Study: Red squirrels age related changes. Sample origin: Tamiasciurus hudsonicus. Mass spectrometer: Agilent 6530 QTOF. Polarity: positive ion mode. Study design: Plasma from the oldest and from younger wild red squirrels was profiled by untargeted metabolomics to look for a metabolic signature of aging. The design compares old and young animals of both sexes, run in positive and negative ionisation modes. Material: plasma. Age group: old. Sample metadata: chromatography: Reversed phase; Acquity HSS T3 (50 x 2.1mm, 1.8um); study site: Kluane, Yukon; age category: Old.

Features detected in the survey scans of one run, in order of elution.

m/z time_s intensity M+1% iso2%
188.092 188 3.1e3 - -
218.973 188 2.9e3 - -
382.179 189 3.4e3 23 12
118.086 190 5.9e3 - -
208.133 191 1.7e4 14 -
171.063 191 4.6e3 - -
158.024 192 7.5e3 - -
200.072 194 4.1e3 - -
116.050 194 2.8e3 - -
140.051 195 3.1e3 - -
146.117 196 6.5e3 - -
166.085 199 1.7e4 - -
144.101 199 1.0e4 - -
142.964 200 2.8e3 - -
129.536 204 7.3e3 - -
150.051 204 4.9e3 16 -
258.072 204 3.2e3 - -
384.116 206 4.8e3 22 -
332.171 208 5.6e3 19 -
279.134 209 4.7e3 23 -
261.103 210 3.0e3 - -
141.958 210 1.7e4 - -
196.062 211 3.2e3 - -
194.117 211 2.8e3 - -
259.201 211 3.3e3 23 -
59.050 212 3.8e3 - -
259.199 212 3.3e3 23 -
231.083 213 3.0e3 - -
101.059 213 3.7e3 - -
147.069 213 2.9e3 - -
100.112 214 1.6e4 9 -
111.044 214 5.3e3 11 -
129.055 214 7.6e3 - -
311.161 216 5.6e3 - -
485.091 216 3.1e3 18 -
237.123 217 1.6e4 14 -
667.199 217 7.0e3 40 37
255.134 218 1.7e4 15 -
277.116 218 9.3e3 12 -
195.123 220 1.6e4 - -
218.108 220 6.8e3 - -
143.071 220 4.0e3 - -
146.061 221 1.7e4 - -
132.084 221 1.2e4 - -
161.086 221 5.0e3 - -
160.092 221 3.4e3 - -
651.223 221 3.0e3 44 68
170.060 221 2.9e3 - -
197.129 221 1.3e4 16 -
144.080 221 7.7e3 - -
130.066 221 7.2e3 - -
243.053 221 5.8e3 - -
118.077 221 4.8e3 - -
413.180 222 8.7e3 - -
431.169 222 6.2e3 30 53
147.062 222 5.5e3 - -
133.082 222 4.3e3 - -
312.131 225 1.0e4 19 -
384.115 225 6.4e3 - -
334.113 225 4.1e3 20 -
243.183 227 6.2e3 25 -
485.358 227 2.7e3 33 -
141.056 227 5.0e3 - -
177.077 227 2.8e3 - -
367.150 229 8.3e3 24 28
304.176 230 1.7e4 17 4
199.090 230 3.2e3 - -
215.096 231 1.1e4 - -
324.021 232 3.2e3 - -
59.050 234 7.8e3 8 -
135.101 234 3.5e3 - -
117.091 234 3.2e3 - -
147.049 235 3.7e3 - -
287.076 235 3.4e3 - -
188.122 235 2.9e3 - -
339.131 236 4.3e3 27 -
147.046 236 4.0e3 - -
205.047 236 3.7e3 - -
558.242 237 4.6e3 29 -
123.044 237 2.9e3 - -
155.068 239 3.8e3 - -
115.075 239 6.4e3 - -
127.039 239 3.1e3 - -
251.056 240 3.3e3 - -
404.153 242 4.2e3 22 -
255.132 242 2.9e3 - -
83.050 243 1.5e4 - -
258.170 243 3.7e3 - -
118.086 244 6.2e3 - -
371.031 245 3.6e3 - -
192.069 246 5.8e3 - -
340.996 246 4.2e3 17 -
202.143 246 3.4e3 21 -
141.017 246 2.9e3 - -
480.208 246 2.8e3 - -
163.016 246 1.7e4 15 -
306.051 246 1.3e4 28 -
183.529 246 9.9e3 24 -
194.066 246 5.7e3 - -
251.055 246 5.0e3 - -
597.106 246 4.0e3 28 -
242.027 246 3.9e3 19 -
449.085 246 3.9e3 37 -
626.057 246 3.2e3 - -
153.054 246 3.1e3 - -
159.029 247 9.0e3 - -
343.061 247 5.9e3 20 -
627.065 247 5.7e3 34 21
611.092 247 5.5e3 31 10
325.032 247 5.2e3 - -
382.022 247 4.4e3 22 -
280.122 247 3.6e3 - -
201.076 247 3.4e3 - -
214.052 252 4.9e3 - -
493.281 253 5.9e3 36 -
165.112 254 1.4e4 - -
103.075 255 3.9e3 - -
155.069 258 3.0e3 - -
139.073 258 7.3e3 10 -
181.067 258 3.8e3 - -
521.335 259 6.6e3 30 43
246.169 259 4.3e3 - -
224.094 260 8.8e3 - -
233.129 260 5.4e3 17 -
246.074 261 6.7e3 - -
277.119 261 1.3e4 - -
182.079 261 8.8e3 - -
293.064 262 1.7e4 17 -
288.108 262 4.8e3 26 8
175.531 262 3.1e3 25 -
220.120 263 3.0e3 - -
160.097 264 1.2e4 - -
76.040 264 4.7e3 - -
122.059 264 3.6e3 - -
244.064 264 4.4e3 - -
196.097 264 3.9e3 - -
189.075 265 4.8e3 - -
129.054 265 3.5e3 - -
261.144 266 4.8e3 - -
316.212 267 1.5e4 22 -
300.216 267 4.7e3 - -
319.043 267 4.5e3 - -
157.084 268 1.5e4 - -
135.102 268 4.7e3 - -
210.045 269 6.4e3 - -
267.043 269 3.5e3 - -
288.180 269 2.9e3 - -
175.035 270 4.3e3 13 -
226.017 270 4.7e3 - -
284.149 270 3.8e3 - -
195.064 271 6.0e3 - -
158.116 271 5.2e3 - -
183.112 272 5.5e3 - -
298.097 274 1.7e4 18 -
97.038 275 3.2e3 - -
217.097 275 2.9e3 - -
508.269 275 6.9e3 26 6
424.213 275 4.8e3 20 -
414.184 276 8.2e3 22 32
198.047 276 4.1e3 - -
311.128 276 3.4e3 - -
323.110 279 4.9e3 - -
206.045 280 3.0e3 - -
251.139 281 3.4e3 - -
151.072 281 7.9e3 - -
248.119 281 6.6e3 - -
181.095 282 3.7e3 - -
213.121 284 3.9e3 - -
213.123 284 4.4e3 - -
221.170 286 5.2e3 26 -
267.100 288 3.5e3 - -
251.103 288 4.6e3 - -
273.086 289 5.6e3 - -
337.090 293 7.7e3 20 -
153.055 293 7.5e3 10 -
182.072 293 6.1e3 - -
210.045 293 4.3e3 - -
226.017 293 3.2e3 20 -
224.030 293 5.7e3 - -
224.029 294 5.8e3 - -
334.088 294 3.1e3 - -
403.089 295 9.4e3 - -
275.012 295 4.2e3 - -
598.112 295 3.6e3 35 -
162.055 296 1.4e4 12 -
397.072 296 1.0e4 25 -
218.017 296 6.0e3 - -
413.044 296 5.0e3 29 -
155.013 296 9.6e3 7 -
383.087 296 7.4e3 22 -
199.042 296 6.1e3 24 -
293.046 296 5.9e3 - -
152.071 296 4.1e3 - -
250.031 296 2.8e3 - -
259.040 297 3.4e3 - -
134.058 297 3.1e3 - -
412.040 297 2.9e3 - -
113.986 297 2.9e3 - -
456.155 297 5.0e3 33 -
256.176 298 7.1e3 - -
531.120 299 4.7e3 29 -
183.099 300 6.0e3 14 -
402.212 302 9.1e3 23 5
190.050 303 5.6e3 - -
227.126 303 2.8e3 - -
110.009 305 2.9e3 - -
116.029 305 2.9e3 - -
166.086 311 5.6e3 - -
158.003 311 4.0e3 - -
317.113 311 3.5e3 22 -
483.185 312 4.6e3 19 -
172.977 313 6.9e3 10 -
231.121 313 9.5e3 - -
209.133 314 3.9e3 - -
84.960 316 9.9e3 - -
175.078 316 4.9e3 - -
259.088 316 4.8e3 20 -
126.976 316 3.9e3 - -
192.105 316 7.9e3 - -
182.985 321 4.5e3 - -
167.080 321 2.9e3 - -
182.993 323 4.2e3 - -
167.085 323 3.1e3 - -
199.105 325 2.8e3 - -
154.060 327 6.4e3 - -
93.055 328 7.8e3 9 -
318.201 328 4.5e3 22 -
274.083 328 2.8e3 - -
155.079 329 3.2e3 - -
206.058 329 1.2e4 - -
120.054 330 1.5e4 - -
138.063 330 1.4e4 - -
585.381 330 5.1e3 39 9
293.201 330 8.1e3 33 -
211.102 332 2.9e3 - -
190.153 332 3.2e3 15 -
227.100 333 4.3e3 - -
158.011 333 3.6e3 - -
222.180 335 4.9e3 18 -
256.052 338 3.3e3 - -
155.072 339 1.4e4 - -
115.080 339 1.0e4 - -
61.012 339 5.9e3 - -
217.044 339 3.6e3 - -
302.112 339 3.6e3 22 -
608.249 339 3.1e3 37 -
450.201 340 1.0e4 23 -
69.074 340 6.6e3 9 -
236.069 340 5.7e3 - -
97.069 340 3.2e3 - -
169.051 342 6.1e3 - -
115.042 343 2.7e3 - -
571.166 344 3.9e3 27 16
76.042 345 1.0e4 - -
241.142 345 5.7e3 17 -
323.078 346 1.1e4 - -
323.076 346 1.1e4 - -
118.087 346 4.4e3 - -
158.004 346 4.1e3 - -
413.145 346 3.5e3 22 -
467.191 348 4.8e3 25 -
145.523 350 3.2e3 - -
361.207 350 3.0e3 20 -
134.044 351 4.6e3 - -
274.071 351 1.4e4 - -
360.204 351 1.2e4 - -
256.117 352 3.2e3 - -
125.061 353 6.3e3 - -
143.071 353 6.0e3 - -
384.774 355 3.0e3 51 -
334.142 356 3.0e3 - -
241.142 358 6.6e3 14 -
197.081 358 4.3e3 - -
213.110 359 3.9e3 18 -
272.187 361 9.6e3 18 -
194.113 365 2.9e3 - -
172.098 366 9.9e3 15 -
402.084 366 6.0e3 27 -
126.980 367 3.9e3 - -
300.203 367 1.6e4 18 -
367.130 367 3.5e3 - -
161.066 368 8.4e3 18 -
211.142 370 3.1e3 - -
215.139 371 3.7e3 - -
167.015 371 2.7e3 - -
318.112 375 3.7e3 - -
213.110 375 3.1e3 - -
300.198 377 3.5e3 35 -
302.196 380 3.2e3 - -
252.136 383 6.8e3 - -
260.187 383 7.2e3 - -
227.139 383 2.9e3 - -
129.092 384 4.2e3 - -
83.086 384 3.0e3 - -
137.061 386 6.5e3 - -
323.076 386 3.2e3 - -
203.139 386 9.3e3 14 -
233.092 387 1.3e4 16 -
255.076 387 7.2e3 15 -
141.053 389 3.1e3 - -
385.128 390 4.6e3 23 -
253.160 390 4.2e3 - -
141.056 390 2.8e3 - -
275.147 391 1.2e4 12 -
253.164 391 4.1e3 - -
171.100 391 4.7e3 15 -
227.091 392 3.2e3 - -
169.086 392 3.8e3 - -
209.080 393 1.0e4 11 -
187.097 393 4.0e3 - -
308.154 393 3.6e3 - -
167.069 394 4.9e3 12 -
388.219 395 7.5e3 45 -
239.139 395 7.3e3 19 -
285.166 395 2.8e3 - -
233.092 396 1.1e4 - -
158.044 396 4.3e3 - -
174.055 397 2.9e3 - -
402.083 399 3.1e3 - -
149.059 400 1.3e4 14 -
131.050 400 8.3e3 17 -
251.025 400 3.4e3 - -
163.076 400 2.7e3 - -
416.228 401 1.5e4 24 5
246.171 402 3.0e3 - -
369.131 404 1.1e4 - -
329.139 404 6.4e3 22 -
364.176 404 5.9e3 32 10
311.131 404 3.0e3 29 -
283.138 405 3.1e3 - -
139.112 408 1.3e4 12 -
83.050 408 3.0e3 - -
599.390 409 4.2e3 39 -
243.133 409 3.0e3 21 -
307.081 410 5.2e3 - -
446.230 410 3.0e3 27 -
182.986 411 5.4e3 - -
297.089 411 2.9e3 - -
194.114 411 2.8e3 - -
194.081 412 4.6e3 - -
216.064 413 4.4e3 - -
183.065 414 4.4e3 - -
276.127 414 3.3e3 - -
225.077 415 6.9e3 - -
173.108 417 4.2e3 - -
158.999 417 3.0e3 - -
172.978 417 8.3e3 - -
245.137 418 3.4e3 - -
255.128 418 6.1e3 18 -
453.246 418 2.8e3 75 -
275.156 419 6.9e3 - -
128.107 419 5.2e3 - -
453.244 419 2.9e3 72 -
196.095 419 8.6e3 - -
174.113 419 6.8e3 14 -
142.966 421 3.2e3 - -
194.084 422 1.6e4 15 -
336.181 422 1.1e4 18 6
147.045 423 4.8e3 - -
285.168 423 3.2e3 23 -
165.056 423 6.1e3 - -
184.097 425 2.9e3 - -
97.971 426 3.4e3 - -
206.081 426 3.2e3 - -
339.105 426 3.1e3 - -
215.137 427 9.2e3 - -
274.069 427 2.9e3 - -
183.079 429 3.6e3 15 -
297.139 431 6.0e3 - -
379.210 431 3.0e3 29 -
252.087 434 7.5e3 - -
274.069 434 4.9e3 25 -
126.977 434 4.0e3 - -
216.123 436 3.3e3 - -
128.107 440 1.6e4 11 -
156.102 440 1.1e4 - -
426.206 440 6.1e3 29 12
86.097 440 4.6e3 7 -
127.046 440 3.9e3 - -
132.102 441 9.3e3 12 -
158.999 443 3.4e3 - -
215.126 446 8.6e3 12 -
211.131 446 2.8e3 - -
287.160 447 4.2e3 19 -
242.174 448 5.9e3 - -
257.129 449 6.7e3 - -
181.084 449 4.7e3 15 -
211.129 452 3.2e3 - -
283.134 453 1.5e4 21 9
329.142 453 9.9e3 - -
228.064 453 7.7e3 - -
311.132 453 5.6e3 22 -
206.081 454 1.3e4 - -
129.091 456 2.9e3 - -
186.113 457 3.9e3 - -
223.096 457 3.4e3 - -
208.096 457 2.9e3 - -
319.173 458 5.1e3 - -
215.126 458 4.0e3 - -
227.128 458 2.8e3 - -
